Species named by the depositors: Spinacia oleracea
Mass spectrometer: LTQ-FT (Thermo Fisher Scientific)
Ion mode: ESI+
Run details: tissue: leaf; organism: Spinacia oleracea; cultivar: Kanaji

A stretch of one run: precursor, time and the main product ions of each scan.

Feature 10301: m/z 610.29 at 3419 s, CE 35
-----
577.29 | 18%
449.23 | 27%
448.15 | 100%
436.01 | 15%
398.26 | 23%
397.27 | 85%
368.14 | 11%
365.25 | 12%
236.12 | 9%
195.13 | 15%
-----

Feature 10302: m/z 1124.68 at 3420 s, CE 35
-----
1106.62 | 25%
1105.72 | 13%
1096.56 | 4%
1067.68 | 6%
1066.56 | 100%
1065.52 | 48%
1038.61 | 5%
995.67 | 7%
994.55 | 5%
864.41 | 3%
-----

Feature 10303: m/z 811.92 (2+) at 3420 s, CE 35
-----
1222.53 | 13%
1165.50 | 29%
1066.45 | 11%
788.59 | 18%
737.49 | 44%
736.78 | 100%
722.75 | 16%
681.02 | 26%
680.24 | 72%
666.59 | 27%
-----

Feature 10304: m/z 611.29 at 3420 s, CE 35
-----
578.21 | 29%
450.19 | 19%
449.15 | 100%
448.14 | 42%
437.24 | 10%
399.37 | 13%
398.29 | 78%
397.25 | 37%
366.25 | 13%
195.08 | 15%
-----

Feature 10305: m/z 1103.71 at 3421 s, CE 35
-----
1085.54 | 56%
1045.59 | 32%
1044.73 | 21%
667.46 | 64%
666.84 | 27%
666.20 | 100%
665.30 | 52%
649.50 | 19%
648.36 | 23%
486.36 | 19%
-----
